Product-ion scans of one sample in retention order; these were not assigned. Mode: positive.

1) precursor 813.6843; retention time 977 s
117.090 (1)
136.931 (3)
184.076 (2)
185.077 (9)
314.236 (2)
373.271 (1)
417.086 (2)
617.891 (3)
688.816 (3)
751.239 (3)
757.552 (1)
771.133 (1)
781.115 (1)
782.572 (3)
787.148 (1)
789.997 (2)
791.383 (4)
791.500 (4)
796.399 (2)
797.536 (1)
803.943 (3)
813.683 (100)

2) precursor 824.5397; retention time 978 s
85.098 (3)
86.095 (11)
146.982 (18)
184.073 (5)
444.265 (2)
482.356 (2)
504.343 (14)
551.507 (4)
552.502 (2)
569.465 (2)
573.486 (14)
574.488 (3)
633.874 (2)
697.477 (17)
698.482 (3)
756.551 (100)
757.553 (11)
801.531 (2)

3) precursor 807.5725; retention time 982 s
86.095 (3)
184.074 (100)
185.076 (11)
807.571 (13)

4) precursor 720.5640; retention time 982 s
60.081 (1)
125.833 (1)
184.071 (10)
191.175 (3)
408.300 (3)
498.933 (1)
543.061 (1)
693.617 (1)
702.791 (1)
703.834 (1)
720.567 (100)

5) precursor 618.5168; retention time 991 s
52.990 (2)
67.015 (2)
90.976 (2)
98.100 (2)
133.086 (9)
201.171 (1)
250.798 (5)
262.117 (3)
271.127 (5)
281.250 (3)
294.203 (2)
305.246 (2)
341.178 (2)
367.193 (5)
370.242 (2)
388.770 (1)
391.234 (1)
417.710 (1)
419.433 (1)
456.334 (3)
466.977 (3)
476.191 (1)
489.416 (1)
507.235 (5)
517.278 (1)
544.654 (1)
550.045 (1)
556.504 (2)
570.734 (2)
583.348 (1)
618.516 (100)

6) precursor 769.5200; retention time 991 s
184.076 (30)
194.999 (11)
443.774 (6)
478.326 (11)
593.532 (14)
615.500 (6)
620.635 (42)
723.488 (14)
733.557 (13)
734.567 (12)
750.998 (8)
756.549 (100)
757.522 (15)
757.559 (19)

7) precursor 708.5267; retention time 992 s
57.069 (4)
86.095 (4)
125.001 (3)
146.982 (4)
184.074 (100)
185.076 (9)
186.082 (11)
234.847 (4)
242.097 (4)
380.364 (2)
382.047 (5)
409.173 (2)
457.763 (5)
478.331 (4)
495.268 (5)
504.382 (4)
551.325 (5)
607.392 (13)
624.970 (4)
663.456 (30)

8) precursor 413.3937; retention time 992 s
57.069 (21)
59.989 (9)
86.097 (2)
91.056 (8)
101.077 (5)
116.052 (22)
128.096 (6)
130.159 (73)
148.987 (6)
151.148 (4)
172.114 (26)
172.984 (3)
174.149 (4)
184.214 (2)
186.222 (78)
202.217 (4)
214.251 (4)
235.091 (2)
261.048 (3)
284.232 (2)
314.169 (3)
316.939 (2)
319.197 (5)
321.206 (2)
332.958 (7)
350.168 (2)
350.312 (3)
376.899 (2)
382.160 (5)
382.343 (4)
395.405 (5)
413.394 (100)

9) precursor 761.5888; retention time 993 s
86.095 (4)
184.074 (100)
185.077 (17)
672.965 (2)
761.590 (16)

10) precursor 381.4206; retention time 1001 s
146.972 (2)
177.166 (1)
261.045 (3)
333.049 (16)
348.930 (2)
348.966 (1)
349.130 (3)
349.219 (1)
351.829 (1)
357.164 (2)
364.303 (2)
364.762 (10)
364.819 (1)
365.253 (3)
365.758 (6)
365.801 (1)
366.262 (3)
381.422 (100)

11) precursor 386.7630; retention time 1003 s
85.098 (3)
86.094 (5)
90.977 (3)
99.063 (4)
101.042 (4)
124.999 (3)
139.083 (3)
199.078 (3)
204.952 (2)
239.240 (4)
280.901 (2)
281.269 (4)
283.260 (3)
295.194 (100)
296.197 (3)

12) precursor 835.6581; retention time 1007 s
86.098 (7)
111.118 (4)
133.090 (4)
172.172 (6)
184.074 (100)
185.077 (8)
207.992 (5)
238.964 (5)
457.206 (6)
478.327 (8)
479.333 (4)
505.350 (4)
511.243 (5)
531.283 (5)
577.513 (5)
598.491 (5)
599.312 (4)
603.532 (4)
650.530 (5)
651.538 (6)
652.600 (40)
666.509 (5)
697.480 (5)
723.488 (4)
725.939 (4)
742.538 (4)
756.539 (5)
767.463 (7)
768.558 (5)
776.539 (5)
776.591 (70)
776.668 (4)
777.603 (8)
800.745 (4)
831.484 (6)
835.659 (49)

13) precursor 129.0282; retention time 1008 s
77.001 (13)
79.015 (21)
83.010 (5)
84.955 (6)
97.004 (100)
97.090 (3)
109.024 (5)

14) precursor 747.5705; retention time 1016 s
184.072 (4)
397.410 (1)
452.300 (2)
575.505 (18)
576.501 (1)
701.870 (2)
704.464 (2)
711.500 (2)
723.930 (1)
727.753 (3)
729.120 (2)
729.507 (1)
730.515 (1)
731.945 (1)
740.556 (2)
742.559 (2)
747.574 (100)

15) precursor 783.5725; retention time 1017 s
86.096 (5)
146.981 (14)
184.074 (100)
185.075 (11)
186.081 (2)
578.525 (4)
599.498 (4)
600.504 (7)
724.492 (9)
783.572 (28)

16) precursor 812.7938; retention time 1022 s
184.074 (64)
185.077 (3)
338.345 (2)
360.324 (15)
475.460 (100)
476.461 (2)
627.538 (6)
628.544 (2)

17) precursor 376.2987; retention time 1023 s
57.068 (100)
86.091 (27)
132.044 (42)
132.066 (5)
183.074 (40)
297.752 (15)
300.854 (52)
359.167 (41)

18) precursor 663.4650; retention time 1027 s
57.069 (9)
73.024 (4)
109.101 (5)
241.006 (5)
307.110 (2)
327.076 (2)
353.255 (4)
361.327 (7)
383.135 (4)
405.247 (3)
439.203 (14)
493.956 (2)
495.263 (56)
496.262 (7)
497.382 (3)
519.362 (4)
551.326 (100)
552.335 (13)
577.527 (2)
607.391 (71)
608.392 (9)
631.995 (3)
642.098 (3)

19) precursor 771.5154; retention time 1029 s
108.079 (4)
184.073 (1)
195.004 (2)
433.000 (1)
599.507 (2)
682.410 (1)
685.436 (1)
732.546 (1)
734.572 (1)
739.523 (1)
756.574 (1)
760.583 (4)
763.979 (1)
767.061 (1)
771.516 (100)

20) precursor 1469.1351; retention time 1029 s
86.097 (9)
87.097 (3)
105.112 (4)
184.073 (79)
184.122 (2)
185.073 (7)
624.500 (2)
720.551 (2)
721.559 (2)
734.569 (40)
735.575 (31)
736.575 (4)
748.581 (3)
757.554 (2)
1062.451 (6)
1355.924 (2)
1463.147 (5)
1469.133 (100)

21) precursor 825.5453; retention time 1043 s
86.095 (8)
87.103 (4)
101.061 (8)
145.087 (4)
146.981 (6)
175.146 (7)
184.073 (21)
211.109 (6)
275.217 (5)
284.229 (10)
361.218 (8)
446.282 (5)
457.290 (9)
458.514 (4)
478.320 (3)
505.351 (6)
552.506 (7)
573.468 (3)
574.491 (4)
597.549 (4)
607.813 (7)
623.496 (4)
684.602 (5)
697.473 (4)
698.480 (17)
698.547 (8)
723.491 (7)
756.546 (9)
757.552 (89)
757.736 (3)
758.553 (5)
761.059 (7)
769.476 (4)
789.552 (4)
815.020 (5)
825.553 (100)

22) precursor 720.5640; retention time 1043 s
184.076 (11)
506.841 (1)
697.684 (1)
711.575 (1)
720.560 (100)

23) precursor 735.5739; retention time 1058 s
86.096 (3)
184.074 (100)
185.078 (15)
735.575 (11)

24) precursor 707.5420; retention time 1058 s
86.097 (5)
104.106 (2)
184.074 (100)
185.077 (16)
707.540 (11)

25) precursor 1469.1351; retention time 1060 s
86.094 (2)
184.074 (70)
185.076 (4)
198.089 (2)
734.570 (40)
735.573 (29)
736.576 (3)
748.583 (2)
749.585 (3)
1120.316 (2)
1344.448 (3)
1469.134 (100)

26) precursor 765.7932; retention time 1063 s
81.070 (3)
86.097 (3)
107.084 (2)
117.091 (2)
133.088 (2)
184.074 (7)
224.108 (2)
346.014 (2)
350.170 (4)
369.384 (77)
369.448 (2)
370.382 (2)
397.417 (100)
398.418 (4)
478.330 (16)
479.336 (5)
502.331 (12)
504.349 (4)
506.355 (2)
551.505 (3)
575.504 (2)
577.512 (3)
625.410 (2)
625.517 (4)
637.429 (6)
637.915 (3)
761.842 (3)

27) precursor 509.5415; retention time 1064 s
57.068 (5)
71.084 (2)
89.059 (29)
89.109 (1)
106.069 (1)
133.086 (10)
136.931 (2)
177.112 (7)
199.101 (2)
214.250 (6)
215.260 (1)
223.131 (2)
242.285 (10)
253.011 (2)
270.315 (5)
270.744 (1)
283.170 (1)
283.197 (2)
295.198 (2)
314.224 (2)
327.190 (1)
328.199 (1)
450.293 (2)
463.269 (1)
502.337 (2)
509.542 (100)

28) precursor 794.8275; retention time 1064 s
57.034 (4)
57.068 (3)
72.083 (3)
89.059 (4)
99.114 (4)
129.072 (6)
131.090 (4)
148.986 (2)
184.073 (26)
186.217 (11)
187.223 (3)
195.003 (4)
397.416 (79)
398.420 (100)
399.417 (4)
410.146 (4)
483.357 (5)
484.706 (2)
500.295 (3)
512.248 (3)
576.510 (3)
603.084 (2)
623.500 (5)
640.503 (2)
653.548 (4)
654.546 (2)
721.471 (2)
734.569 (2)
783.563 (3)

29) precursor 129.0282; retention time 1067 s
56.943 (26)
62.985 (4)
64.979 (4)
68.981 (4)
72.935 (2)
75.001 (10)
76.995 (11)
79.013 (21)
82.987 (4)
84.960 (24)
85.021 (4)
96.937 (7)
97.004 (100)
97.053 (3)
109.023 (7)

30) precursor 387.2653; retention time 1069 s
80.056 (3)
86.097 (10)
107.016 (2)
125.000 (3)
163.014 (6)
295.195 (100)
296.199 (17)
297.197 (3)

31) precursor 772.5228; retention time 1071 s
376.318 (1)
400.765 (1)
404.351 (1)
478.324 (1)
620.092 (1)
713.453 (2)
756.554 (1)
772.526 (100)

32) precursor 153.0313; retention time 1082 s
88.953 (7)
107.919 (5)
120.979 (30)
121.006 (16)
121.044 (11)
135.019 (13)
153.031 (100)

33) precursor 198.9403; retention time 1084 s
69.067 (3)
71.086 (12)
71.102 (2)
81.069 (5)
84.960 (100)
88.952 (6)
94.955 (4)
106.972 (6)
111.032 (7)
112.989 (9)
124.938 (19)
131.002 (12)
135.023 (15)
136.968 (17)
136.988 (23)
137.039 (10)
147.903 (6)
150.999 (27)
151.024 (10)
151.928 (21)
154.949 (11)
161.054 (3)
166.941 (17)
168.927 (4)
171.946 (20)
172.920 (4)
181.011 (6)
184.948 (8)

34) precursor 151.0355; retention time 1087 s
84.960 (7)
86.957 (10)
88.994 (1)
94.922 (3)
107.067 (4)
109.064 (5)
116.987 (8)
118.969 (10)
118.982 (6)
119.105 (1)
132.950 (3)
133.028 (18)
137.019 (1)
140.884 (5)
151.035 (100)

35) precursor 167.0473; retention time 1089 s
57.934 (7)
58.064 (3)
58.942 (13)
58.958 (9)
74.932 (4)
77.018 (6)
84.959 (38)
88.953 (100)
90.966 (4)
98.970 (3)
98.988 (3)
101.953 (3)
102.933 (14)
102.996 (4)
104.949 (23)
105.010 (59)
106.973 (7)
107.049 (2)
114.976 (4)
116.959 (6)
117.029 (6)
121.006 (11)
121.066 (4)
127.003 (4)
134.942 (4)
134.997 (3)
135.022 (47)
136.987 (8)
137.034 (18)
138.963 (7)
148.996 (9)
149.040 (5)
153.029 (2)

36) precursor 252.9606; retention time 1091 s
58.960 (14)
84.960 (50)
122.094 (17)
123.041 (13)
128.965 (5)
144.933 (7)
163.121 (4)
170.931 (15)
174.955 (61)
176.948 (8)
176.962 (17)
179.034 (9)
188.913 (8)
189.021 (19)
189.942 (31)
190.914 (8)
190.945 (48)
192.932 (7)
192.962 (23)
202.955 (25)
206.954 (20)
206.983 (8)
208.910 (43)
208.949 (23)
214.942 (32)
216.937 (66)
219.935 (13)
220.905 (20)
220.934 (5)
220.956 (5)
221.151 (6)
224.910 (12)
232.951 (23)
234.889 (5)
234.913 (20)
234.948 (100)

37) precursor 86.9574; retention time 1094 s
55.934 (64)
55.955 (5)
56.944 (42)
56.963 (28)
58.960 (100)
69.935 (58)

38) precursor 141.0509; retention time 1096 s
64.936 (15)
76.928 (21)
76.998 (24)
79.013 (100)
82.962 (9)
83.013 (3)
84.960 (3)
84.994 (4)
99.960 (3)
108.926 (10)
109.025 (35)
116.932 (7)
121.002 (4)
122.952 (8)

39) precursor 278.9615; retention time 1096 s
121.124 (5)
186.945 (4)
189.018 (9)
200.948 (6)
214.917 (100)
215.098 (17)
219.010 (5)
219.038 (22)
232.913 (16)
232.975 (10)
243.977 (4)
246.049 (3)
246.909 (12)
246.944 (16)
246.994 (18)
247.012 (19)
247.047 (12)
247.732 (3)
247.881 (17)
259.019 (8)
260.952 (33)
260.994 (6)
261.031 (21)
261.092 (5)
262.890 (10)
268.902 (3)

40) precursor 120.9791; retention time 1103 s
59.030 (3)
75.003 (5)
76.953 (3)
86.954 (4)
88.953 (100)
90.993 (2)
91.034 (14)
93.012 (11)
93.957 (4)
102.975 (4)
107.029 (3)
116.947 (5)
120.979 (22)

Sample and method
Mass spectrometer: 6545 Q-TOF LC/MS
Run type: blank
Study: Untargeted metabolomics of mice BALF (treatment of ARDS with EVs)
